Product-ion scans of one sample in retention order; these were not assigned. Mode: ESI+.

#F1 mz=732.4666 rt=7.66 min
(117.096 1601)
(380.137 2295)
(438.179 2737)
(496.217 1814)
(641.436 5825)
(641.939 4631)
(642.438 2218)
(723.941 9657)
(724.443 9999)
(724.941 4135)

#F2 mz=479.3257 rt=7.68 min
(165.094 5046)
(205.127 2053)
(310.314 1816)
(327.195 2548)
(341.307 4199)
(395.260 9999)
(396.266 2193)

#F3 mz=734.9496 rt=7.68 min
(380.137 1899)
(438.174 2706)
(723.941 9999)
(724.441 7377)
(724.943 3439)
(725.444 1948)
(731.924 4356)
(732.431 3214)
(732.913 1664)
(733.432 1430)

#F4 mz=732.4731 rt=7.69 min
(117.096 3244)
(380.138 2827)
(438.176 3549)
(496.219 3025)
(641.439 5292)
(641.937 4050)
(723.942 9999)
(724.444 8339)
(724.938 6489)
(730.481 4248)

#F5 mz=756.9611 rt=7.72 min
(424.165 2748)
(482.203 3008)
(540.245 1509)
(745.955 9999)
(746.455 9226)
(746.961 4309)
(747.460 1923)
(753.938 3630)
(754.436 2927)
(754.938 1615)

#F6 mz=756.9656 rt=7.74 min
(366.120 2481)
(424.161 2473)
(482.205 3255)
(670.457 2931)
(670.961 2809)
(745.953 8803)
(746.456 9999)
(746.954 5189)
(753.936 3422)
(754.437 2500)

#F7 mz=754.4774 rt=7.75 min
(175.136 2148)
(424.163 2082)
(482.204 2566)
(670.457 2632)
(670.960 2676)
(745.954 9999)
(746.458 7558)
(746.960 4470)
(747.463 2287)
(752.490 5058)

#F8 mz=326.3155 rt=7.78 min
(69.077 2417)
(81.076 2149)
(83.091 2842)
(95.090 3208)
(97.107 2265)
(109.105 1959)
(121.105 3335)
(135.121 2614)
(308.297 9999)
(309.283 7323)

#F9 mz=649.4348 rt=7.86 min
(117.099 615)
(131.074 812)
(157.128 647)
(335.257 9999)
(336.260 1262)
(471.378 1935)
(472.395 730)
(647.396 704)
(647.429 831)
(647.463 850)

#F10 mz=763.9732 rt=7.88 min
(380.139 1376)
(438.179 2401)
(496.220 1840)
(554.263 985)
(752.962 9999)
(753.463 7843)
(753.966 4169)
(754.465 1259)
(760.943 2194)
(761.446 1991)

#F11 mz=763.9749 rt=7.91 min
(175.138 1252)
(380.136 1970)
(438.176 2140)
(496.219 2068)
(752.961 9972)
(753.467 9999)
(753.967 5119)
(760.942 3015)
(761.479 6830)
(761.949 1414)

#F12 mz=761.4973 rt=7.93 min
(117.096 3205)
(175.136 3073)
(210.048 1560)
(438.177 2678)
(496.220 2610)
(554.260 1656)
(752.962 9999)
(753.464 6747)
(753.964 5541)
(759.499 6606)

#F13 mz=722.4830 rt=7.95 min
(117.096 9999)
(133.091 2284)
(175.138 8896)
(233.175 3045)
(389.254 2677)
(435.223 3937)
(447.289 2389)
(494.266 2178)
(551.303 4121)
(667.385 2362)

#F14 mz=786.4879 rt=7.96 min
(424.165 3327)
(482.203 2006)
(540.248 1768)
(699.478 5867)
(699.983 3329)
(774.975 9999)
(775.477 8801)
(775.980 4812)
(776.487 2030)
(783.460 1942)

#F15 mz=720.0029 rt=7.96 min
(117.095 9774)
(157.125 2561)
(175.136 9999)
(186.128 3010)
(233.183 4494)
(306.281 3371)
(493.263 2450)
(716.478 6088)
(716.985 3640)
(717.481 2922)

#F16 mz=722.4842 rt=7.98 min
(87.050 3406)
(99.086 3519)
(103.045 2592)
(115.079 2685)
(117.096 9999)
(175.138 3222)
(186.127 4075)
(233.176 5019)
(435.222 3316)
(609.346 2925)

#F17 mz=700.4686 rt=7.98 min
(115.078 2853)
(117.096 9999)
(157.125 4292)
(175.137 4936)
(233.180 3700)
(313.204 3522)
(449.239 2725)
(623.360 4240)
(671.946 2956)
(698.947 2647)

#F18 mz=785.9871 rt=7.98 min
(424.164 2546)
(699.480 7148)
(699.982 4935)
(700.480 1753)
(774.978 9999)
(775.477 8601)
(775.976 4147)
(776.478 1855)
(782.957 1958)
(783.464 1950)

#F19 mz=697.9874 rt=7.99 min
(99.084 4738)
(108.090 4321)
(117.095 8778)
(157.128 5956)
(175.138 9999)
(389.259 6410)
(447.301 4843)
(681.415 4077)
(694.468 7211)
(694.973 4389)

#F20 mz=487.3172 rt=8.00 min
(95.092 1200)
(105.074 927)
(154.070 687)
(169.090 785)
(175.153 713)
(181.087 642)
(195.105 837)
(197.085 9999)
(231.106 1394)
(237.112 869)

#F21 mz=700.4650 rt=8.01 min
(108.091 3137)
(115.079 2830)
(117.095 9999)
(158.080 3506)
(175.136 8025)
(373.214 4676)
(389.255 3689)
(391.198 3569)
(565.321 2706)
(671.455 2645)

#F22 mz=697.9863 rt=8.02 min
(99.087 1423)
(117.096 2062)
(175.135 3029)
(235.122 1423)
(367.194 9999)
(368.203 2448)
(373.216 2062)
(507.282 1230)
(694.466 4167)
(694.974 1662)

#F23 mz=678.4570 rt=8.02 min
(115.079 3871)
(117.094 9999)
(133.093 3277)
(175.136 6679)
(186.127 4255)
(367.195 6679)
(509.285 3916)
(675.423 4722)

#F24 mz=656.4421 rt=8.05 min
(117.093 9999)
(131.072 5824)
(133.090 6183)
(175.137 5610)
(478.268 5683)

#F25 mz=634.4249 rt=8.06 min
(115.082 7737)
(354.076 6867)
(389.250 9999)
(429.279 6696)
(433.241 6606)
(491.281 8782)
(631.403 9914)

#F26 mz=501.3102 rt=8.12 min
(499.289 3341)
(499.342 7298)
(499.369 9999)

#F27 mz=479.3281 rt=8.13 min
(81.076 3403)
(109.106 4000)
(135.122 4640)
(137.102 4381)
(153.130 3532)
(165.095 7534)
(187.080 6937)
(205.122 3956)
(461.309 3745)
(477.298 9999)

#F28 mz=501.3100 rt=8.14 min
(498.370 430)
(499.342 9999)

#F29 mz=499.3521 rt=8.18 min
(481.331 1795)
(483.350 1517)
(497.275 2692)
(497.359 9999)

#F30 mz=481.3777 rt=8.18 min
(133.102 719)
(135.124 581)
(165.095 828)
(321.275 1221)
(341.310 1243)
(395.296 1285)
(399.329 792)
(451.353 1119)
(452.354 610)
(479.316 9999)

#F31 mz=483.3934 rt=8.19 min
(321.278 410)
(395.300 494)
(451.355 407)
(481.260 1902)
(481.367 9999)

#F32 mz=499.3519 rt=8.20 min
(481.333 1383)
(497.276 3379)
(497.363 9999)

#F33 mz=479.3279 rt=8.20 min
(109.105 4904)
(121.106 9999)
(135.121 5000)
(147.122 5372)
(165.098 5231)
(197.086 9673)
(395.295 6447)
(451.357 7986)
(453.375 5514)
(477.303 8829)

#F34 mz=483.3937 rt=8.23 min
(321.277 437)
(395.293 446)
(453.372 1652)
(454.375 710)
(481.258 1326)
(481.366 9999)

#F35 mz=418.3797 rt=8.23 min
(95.090 3408)
(121.106 4879)
(133.106 4147)
(147.121 5644)
(149.137 5554)
(161.136 5603)
(367.336 3742)
(382.351 3459)
(400.358 9999)
(401.363 3859)

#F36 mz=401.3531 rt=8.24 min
(97.070 5805)
(109.069 9999)
(123.085 1787)
(135.121 872)
(147.120 899)
(159.121 890)
(177.131 893)
(271.208 816)
(299.240 1748)
(383.334 2795)

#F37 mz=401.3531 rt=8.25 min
(95.090 879)
(97.070 6733)
(109.070 9999)
(121.105 821)
(123.085 1844)
(135.121 901)
(177.132 837)
(299.240 1576)
(365.323 818)
(383.334 2634)

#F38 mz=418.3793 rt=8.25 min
(95.091 3378)
(107.090 4966)
(109.106 5802)
(121.105 4452)
(135.121 5755)
(147.121 5348)
(149.138 4045)
(161.137 4363)
(400.360 9999)
(401.362 3992)

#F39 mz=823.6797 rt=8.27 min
(423.327 9999)
(424.329 2966)
(441.337 5434)
(442.340 1642)

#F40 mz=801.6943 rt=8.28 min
(383.333 1126)
(401.344 9999)
(402.347 2971)

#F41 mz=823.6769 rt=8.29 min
(117.096 438)
(423.326 9999)
(424.328 2998)
(425.332 447)
(441.336 5302)
(442.340 1470)
(821.991 531)

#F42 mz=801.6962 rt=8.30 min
(109.070 493)
(117.096 478)
(175.137 444)
(299.239 401)
(383.333 1377)
(401.343 9999)
(402.347 3403)
(403.348 535)

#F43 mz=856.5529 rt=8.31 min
(117.096 1666)
(210.046 1992)
(233.178 2049)
(396.132 2091)
(454.177 2131)
(512.213 2744)
(848.024 9735)
(848.525 9999)
(849.026 6069)
(849.523 2715)

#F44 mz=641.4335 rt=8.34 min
(99.085 4858)
(117.095 9999)
(175.140 7626)
(233.179 4408)
(313.202 4802)
(331.174 4858)
(389.220 7908)
(389.258 4296)
(505.302 6670)
(563.337 5766)

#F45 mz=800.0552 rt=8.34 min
(99.085 1416)
(115.079 1178)
(117.096 2995)
(157.107 1609)
(175.136 2173)
(233.177 2203)
(389.252 1044)
(401.344 9999)
(402.349 2223)
(796.539 1896)

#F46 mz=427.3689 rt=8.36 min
(109.105 524)
(137.102 463)
(149.101 1454)
(163.116 816)
(165.095 9999)
(166.099 873)
(177.093 1409)
(191.109 1104)
(203.109 836)
(205.127 1672)

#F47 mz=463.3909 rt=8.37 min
(149.099 1273)
(165.095 9999)
(166.100 1387)
(177.095 1179)
(191.109 1644)
(203.111 1182)
(205.127 1532)
(219.140 1039)
(231.141 1194)
(427.360 2505)

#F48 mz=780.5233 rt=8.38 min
(87.050 5000)
(103.046 4385)
(117.096 9145)
(157.111 3879)
(175.138 9999)
(389.249 3771)
(447.294 3717)
(505.339 3342)
(693.993 3799)
(778.504 3290)

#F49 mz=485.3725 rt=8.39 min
(483.284 4617)
(483.376 9999)

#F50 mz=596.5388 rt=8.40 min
(117.095 1399)
(270.288 1172)
(282.283 9749)
(283.288 1172)
(300.293 9999)
(301.295 2659)
(340.288 5851)
(341.290 1369)
(578.514 1231)
(593.279 1093)

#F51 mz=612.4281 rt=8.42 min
(115.080 5115)
(175.137 6715)
(313.204 5195)
(331.214 5231)
(389.254 9999)
(447.290 9644)
(505.337 6053)
(557.041 4960)
(563.368 5662)
(609.339 6129)

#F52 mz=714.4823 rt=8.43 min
(103.044 2831)
(117.096 9999)
(157.108 3794)
(175.137 4846)
(233.175 2800)
(389.251 5480)
(447.296 3312)
(477.264 3011)
(535.301 3223)
(593.358 3191)

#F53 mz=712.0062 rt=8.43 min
(87.049 4292)
(117.095 9999)
(175.137 5532)
(233.179 4892)
(447.293 3759)
(651.395 3545)
(708.486 4362)
(708.789 3759)
(709.135 5000)
(709.469 4255)

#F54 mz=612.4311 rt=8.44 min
(81.037 4619)
(99.085 4256)
(117.095 9557)
(157.126 4296)
(175.135 7468)
(313.203 7584)
(371.241 4416)
(389.254 9999)
(505.341 8353)
(563.373 4619)

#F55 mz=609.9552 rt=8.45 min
(99.086 3867)
(117.094 8398)
(175.134 4199)
(331.210 3332)
(389.250 3933)
(447.299 5131)
(505.336 6733)
(606.381 8534)
(606.720 9999)
(607.059 6435)

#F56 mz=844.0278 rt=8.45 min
(117.095 1244)
(175.137 1352)
(366.120 1574)
(424.163 2674)
(482.204 2349)
(540.245 1956)
(833.015 9999)
(833.520 9711)
(834.019 6298)
(834.521 2485)

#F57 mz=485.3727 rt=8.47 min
(482.375 2550)
(483.299 927)
(483.380 9999)

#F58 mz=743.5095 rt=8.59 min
(117.095 9746)
(157.125 4461)
(175.136 9999)
(186.130 5000)
(233.177 6646)
(438.293 4891)
(447.293 5556)
(505.336 4533)
(621.417 4927)
(679.461 4786)

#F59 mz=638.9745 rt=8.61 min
(117.095 6850)
(175.136 3610)
(389.251 4377)
(447.291 3781)
(505.345 3628)
(563.373 4360)
(621.424 3015)
(635.412 4941)
(635.750 9999)
(636.080 6850)

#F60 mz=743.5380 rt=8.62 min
(99.084 5298)
(117.097 9999)
(175.138 7420)
(186.128 4792)
(389.249 4629)
(447.291 5853)
(496.330 4846)
(554.379 5401)
(563.374 5009)
(621.414 4647)

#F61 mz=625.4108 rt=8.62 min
(117.095 1672)
(233.178 947)
(371.246 995)
(389.253 1205)
(404.218 791)
(433.246 791)
(540.007 1473)
(622.028 9999)
(623.032 2793)
(623.173 796)

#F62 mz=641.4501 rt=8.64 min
(117.096 9999)
(175.138 6110)
(233.179 4442)
(313.199 5153)
(331.208 4629)
(389.255 8578)
(447.294 9475)
(505.331 7127)
(563.376 4289)
(621.426 4196)

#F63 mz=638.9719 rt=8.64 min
(117.095 7597)
(175.136 3899)
(233.181 4926)
(331.209 4062)
(389.248 4585)
(447.292 6244)
(505.333 5829)
(635.419 7455)
(635.746 9999)
(636.076 9457)

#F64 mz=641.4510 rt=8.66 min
(89.066 2739)
(117.096 9999)
(175.137 7680)
(186.128 2880)
(233.181 3319)
(389.255 4840)
(445.283 3059)
(447.296 5357)
(505.337 5357)
(563.375 3878)

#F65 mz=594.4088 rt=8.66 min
(99.085 2878)
(117.096 4262)
(175.135 3271)
(313.199 2954)
(371.238 2486)
(389.248 3401)
(497.283 2971)
(591.385 9999)
(591.718 4055)
(592.048 2802)

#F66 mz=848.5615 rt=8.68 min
(117.095 2866)
(175.136 2254)
(438.180 2629)
(496.216 1971)
(554.261 1658)
(808.002 5878)
(840.022 8817)
(840.527 9999)
(841.027 4973)
(841.526 2301)

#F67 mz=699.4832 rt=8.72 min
(117.096 9999)
(175.136 6068)
(389.258 4026)
(447.294 5849)
(505.339 5376)
(621.406 5127)
(639.428 7892)
(639.759 5156)
(697.417 8240)
(697.752 5849)

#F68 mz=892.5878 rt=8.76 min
(117.095 2151)
(175.137 1754)
(210.047 1618)
(410.146 1976)
(468.187 2042)
(884.048 9130)
(884.553 9999)
(885.055 6474)
(885.559 3330)
(889.584 2137)

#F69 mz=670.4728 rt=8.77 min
(175.134 9999)
(389.256 6452)
(447.298 5310)
(505.334 6213)
(610.072 6946)
(610.414 8151)
(610.750 4710)
(614.745 4235)
(668.064 6861)
(668.740 4280)

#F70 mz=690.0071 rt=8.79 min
(115.081 7006)
(117.095 9999)
(157.123 4233)
(175.137 8319)
(210.045 5034)
(233.179 4453)
(313.204 6352)
(447.292 5253)
(629.423 4780)
(629.764 5912)

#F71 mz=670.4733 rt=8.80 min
(117.096 7798)
(175.139 7271)
(389.250 7473)
(505.338 5602)
(563.375 7097)
(610.075 7209)
(610.407 7999)
(621.416 5383)
(668.063 7097)
(668.748 9999)

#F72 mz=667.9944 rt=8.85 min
(117.095 9999)
(157.124 4104)
(175.135 6508)
(389.251 7372)
(447.292 5019)
(505.336 4052)
(563.383 5688)
(621.420 4497)
(664.429 6586)
(664.764 4980)

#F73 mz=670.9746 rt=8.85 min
(117.096 7633)
(175.137 9999)
(233.177 4698)
(313.201 4878)
(389.254 5819)
(447.294 7439)
(505.335 7262)
(563.377 5268)
(621.419 6403)
(669.436 5753)

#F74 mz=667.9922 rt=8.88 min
(108.092 2661)
(117.095 5683)
(175.136 2946)
(389.253 3830)
(447.292 3806)
(505.334 4091)
(563.374 3757)
(664.421 9999)
(664.760 5883)
(665.089 3359)

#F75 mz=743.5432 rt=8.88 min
(117.095 9892)
(157.125 5769)
(175.136 9999)
(233.178 7208)
(409.267 6412)
(447.294 9343)
(505.337 9564)
(563.379 5605)
(621.417 6087)
(737.496 6388)

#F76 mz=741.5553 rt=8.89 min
(117.096 9599)
(175.136 9999)
(409.270 5947)
(438.290 6889)
(447.296 8505)
(496.332 8051)
(505.338 6733)
(563.375 5781)
(679.464 5170)
(737.504 5292)

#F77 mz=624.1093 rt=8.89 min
(117.096 1194)
(175.138 680)
(389.252 1027)
(447.294 997)
(505.336 621)
(540.005 967)
(558.021 736)
(563.376 729)
(621.428 636)
(622.030 9999)

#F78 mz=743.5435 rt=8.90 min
(117.095 9999)
(157.125 5241)
(175.136 6700)
(233.177 5018)
(389.252 5178)
(447.291 5256)
(505.335 6809)
(563.378 5649)
(679.460 6555)
(737.501 4906)

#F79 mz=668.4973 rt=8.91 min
(87.050 7358)
(99.086 7358)
(115.079 6293)
(117.095 9999)
(133.089 6318)
(175.136 9774)
(389.247 6572)
(447.292 8510)
(505.336 8568)
(665.092 7162)

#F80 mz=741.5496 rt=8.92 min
(117.096 9999)
(175.137 6938)
(233.178 4277)
(389.252 5024)
(438.287 5224)
(447.293 7260)
(467.312 5463)
(505.332 4306)
(525.352 4819)
(737.498 4345)

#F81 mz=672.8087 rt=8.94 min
(117.095 2221)
(133.089 1940)
(175.138 1944)
(389.251 1348)
(615.090 1400)
(669.447 4118)
(669.948 2651)
(670.455 9999)
(670.700 1658)
(670.958 7236)

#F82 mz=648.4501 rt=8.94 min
(99.085 7372)
(115.081 9208)
(117.095 9013)
(157.130 6894)
(175.138 9066)
(177.114 5590)
(419.263 5312)
(645.094 8983)
(645.430 9999)
(648.442 7172)

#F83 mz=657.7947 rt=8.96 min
(87.049 4006)
(99.086 5092)
(115.079 5644)
(117.094 9999)
(133.089 4760)
(175.137 7133)
(447.294 4209)
(621.420 3769)
(655.438 4907)
(655.941 3144)

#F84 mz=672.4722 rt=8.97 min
(117.095 3481)
(133.090 1555)
(175.136 2499)
(177.118 1288)
(447.297 1276)
(614.748 1393)
(669.448 4755)
(669.956 2895)
(670.457 9999)
(670.962 6327)

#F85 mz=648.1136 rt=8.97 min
(117.095 1921)
(313.204 1182)
(447.294 2793)
(505.338 1268)
(590.072 1443)
(590.403 1250)
(644.755 4570)
(645.093 9999)
(645.427 5024)
(645.761 3501)

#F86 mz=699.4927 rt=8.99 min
(117.095 7838)
(175.137 9999)
(233.179 3595)
(313.201 3856)
(389.255 7804)
(447.296 9498)
(505.337 7167)
(563.376 5039)
(621.423 4687)
(679.459 4687)

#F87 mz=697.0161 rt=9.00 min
(99.086 3193)
(117.096 9999)
(157.129 4267)
(175.136 8354)
(233.178 4694)
(389.253 4919)
(447.292 5527)
(505.335 5141)
(563.379 4633)
(621.423 4033)

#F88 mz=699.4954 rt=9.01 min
(117.095 8189)
(175.137 6312)
(313.200 3678)
(331.211 4049)
(389.250 7600)
(447.294 9999)
(505.333 6386)
(563.374 7165)
(621.416 4693)
(679.462 3659)

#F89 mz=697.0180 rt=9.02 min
(99.085 3388)
(117.095 9999)
(157.126 3571)
(175.137 7978)
(233.179 3396)
(389.254 4541)
(447.294 7441)
(505.337 5639)
(563.375 4357)
(679.457 3918)

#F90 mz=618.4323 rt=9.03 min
(103.043 1987)
(117.095 3147)
(175.135 3405)
(389.255 4233)
(447.293 1946)
(540.009 2805)
(615.403 9999)
(615.734 5815)
(616.075 4067)
(616.410 2949)

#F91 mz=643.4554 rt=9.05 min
(87.049 6298)
(115.080 4711)
(117.097 9999)
(133.091 5541)
(157.127 4965)
(175.136 7748)
(233.179 4506)
(389.255 8344)
(447.296 5883)
(505.335 7216)

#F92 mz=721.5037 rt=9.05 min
(87.050 5107)
(89.065 4550)
(99.084 4011)
(115.080 4865)
(117.095 9643)
(133.089 9999)
(157.127 4467)
(175.138 7924)
(177.117 2759)
(233.177 4067)

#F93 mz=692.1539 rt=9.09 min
(89.065 3200)
(115.080 4235)
(117.096 9999)
(133.090 5273)
(175.136 4274)
(233.180 3737)
(447.297 5039)
(505.335 4362)
(563.381 3249)
(621.417 3376)

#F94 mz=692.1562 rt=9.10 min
(99.084 2946)
(115.080 3396)
(117.096 9999)
(133.090 3811)
(157.126 3820)
(175.136 7914)
(389.251 2810)
(447.292 3933)
(505.332 3637)
(621.416 2524)

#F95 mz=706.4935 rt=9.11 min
(87.049 3291)
(89.065 3681)
(117.096 9999)
(133.089 2871)
(157.126 3852)
(175.137 5663)
(233.179 4336)
(648.774 5551)
(649.106 7006)
(703.120 2683)

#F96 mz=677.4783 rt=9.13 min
(99.085 4650)
(117.096 9999)
(133.090 5039)
(157.124 3518)
(175.137 9189)
(177.116 3386)
(233.177 3322)
(447.295 5039)
(619.761 3435)
(623.402 3354)

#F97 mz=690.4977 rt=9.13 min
(87.049 3693)
(115.081 3652)
(117.097 9999)
(133.091 5620)
(157.127 3947)
(175.137 4340)
(177.120 3891)
(233.180 4240)
(687.412 4397)
(688.114 4030)

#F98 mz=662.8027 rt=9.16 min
(99.085 6142)
(117.095 9999)
(133.090 6201)
(157.127 4462)
(175.136 5932)
(505.331 5795)
(563.377 4206)
(659.439 5717)
(659.694 8305)
(659.947 7260)

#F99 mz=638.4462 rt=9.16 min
(87.050 9999)
(99.086 3025)
(115.082 3242)
(117.096 4514)
(175.137 3300)
(233.175 3676)
(389.252 3386)
(447.294 4963)
(635.089 3488)
(636.157 3227)

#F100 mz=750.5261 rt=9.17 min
(115.079 3406)
(117.095 9999)
(157.127 4832)
(175.137 5385)
(177.116 3352)
(389.252 3361)
(447.297 3659)
(746.814 3731)
(747.147 6081)
(747.483 4471)

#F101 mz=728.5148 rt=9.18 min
(117.095 9673)
(175.137 9999)
(186.128 4129)
(233.179 3903)
(389.253 7139)
(447.294 8227)
(505.338 7723)
(563.380 7339)
(621.418 5846)
(679.462 4558)

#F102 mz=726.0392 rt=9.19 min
(117.096 9696)
(157.127 4250)
(175.137 9999)
(186.127 3918)
(233.179 4650)
(389.252 5068)
(447.295 6557)
(505.336 6235)
(563.380 4699)
(621.418 4882)

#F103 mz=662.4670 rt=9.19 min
(87.049 4375)
(115.080 6757)
(117.096 9999)
(175.135 8085)
(389.255 4148)
(447.294 6606)
(659.435 8202)
(659.694 8837)
(659.944 8764)
(660.200 5488)

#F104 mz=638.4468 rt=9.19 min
(87.050 5239)
(115.079 2976)
(117.095 5488)
(175.138 3017)
(447.291 2702)
(563.379 2495)
(634.753 2890)
(635.089 9999)
(635.418 7695)
(635.756 3862)

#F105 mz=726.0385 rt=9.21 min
(99.085 3110)
(117.095 9999)
(157.127 4943)
(175.137 8481)
(233.178 3693)
(389.252 7070)
(447.295 6899)
(505.337 5454)
(563.375 5014)
(621.419 4448)

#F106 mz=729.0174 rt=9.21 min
(117.096 6838)
(175.137 5790)
(186.128 3897)
(389.252 7936)
(447.294 8470)
(505.334 8356)
(563.378 7305)
(621.422 4934)
(679.459 4315)
(727.482 9999)

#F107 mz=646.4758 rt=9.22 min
(99.086 4336)
(117.095 9999)
(133.090 5976)
(157.127 4799)
(175.137 4814)
(389.250 6093)
(447.293 3903)
(563.378 4187)
(643.398 5156)
(644.747 4531)

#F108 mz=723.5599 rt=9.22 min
(117.095 9999)
(175.136 8222)
(233.178 4416)
(331.211 4087)
(389.253 6801)
(447.292 7792)
(505.335 8764)
(563.376 7363)
(621.417 4538)
(679.459 4253)

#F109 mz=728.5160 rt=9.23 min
(99.086 3783)
(117.095 7487)
(157.126 3698)
(175.137 6647)
(389.252 7301)
(447.296 8089)
(505.336 9999)
(563.378 8050)
(621.422 6422)
(679.461 5473)

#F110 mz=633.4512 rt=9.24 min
(108.092 4050)
(117.095 9999)
(157.127 4548)
(175.136 6811)
(233.175 4548)
(389.249 5776)
(447.289 6777)
(505.324 4875)
(563.373 4606)
(631.906 5507)

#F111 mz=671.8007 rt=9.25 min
(87.049 1268)
(99.084 1516)
(115.081 1305)
(117.096 3217)
(175.136 2171)
(649.426 1145)
(649.765 1340)
(669.099 1254)
(669.432 9999)
(669.933 6669)

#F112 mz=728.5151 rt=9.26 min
(115.080 4455)
(117.096 7596)
(175.137 7538)
(313.201 4968)
(389.256 8320)
(447.294 9999)
(505.334 8169)
(563.378 6184)
(621.418 6971)
(679.462 5254)

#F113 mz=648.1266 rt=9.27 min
(115.080 4864)
(117.095 9999)
(175.137 6283)
(389.256 7102)
(447.295 7909)
(505.339 4768)
(563.377 7005)
(621.419 5460)
(644.422 5234)
(644.750 6686)

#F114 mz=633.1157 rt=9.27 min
(117.096 9999)
(133.090 4453)
(175.137 8119)
(233.176 4541)
(331.206 4599)
(389.255 6767)
(447.296 7089)
(505.333 7045)
(563.372 7319)
(629.739 4323)

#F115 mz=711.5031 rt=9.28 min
(89.064 3125)
(99.086 4704)
(115.079 4448)
(117.095 9999)
(133.090 6767)
(144.081 3982)
(157.126 4660)
(175.137 7753)
(177.114 3242)
(233.180 4079)

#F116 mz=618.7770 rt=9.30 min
(117.095 9999)
(133.089 4904)
(144.082 3437)
(175.137 6215)
(233.177 3327)
(313.202 3344)
(389.253 7900)
(447.295 6308)
(505.336 4653)
(563.381 4985)

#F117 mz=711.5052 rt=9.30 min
(89.065 2802)
(99.085 5239)
(115.080 3679)
(117.096 9999)
(133.090 3989)
(166.095 2737)
(175.136 5712)
(177.116 5297)
(233.179 2812)
(505.330 2553)

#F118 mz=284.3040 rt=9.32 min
(81.074 3916)
(84.088 4653)
(266.286 9999)

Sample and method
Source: Mus musculus
Mass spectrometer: impact
Run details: infection phase: post; latitude and longitude as deposited: 32.84 N, 117.26 W; method: LC-MS C18 positive ESI, maXis Impact; material: feces; time: day 21 post-infection; extract: 50% methanol; treatment: Trypanosoma cruzi infection (CL+Luc); health: Chagas disease (infected)
Accession: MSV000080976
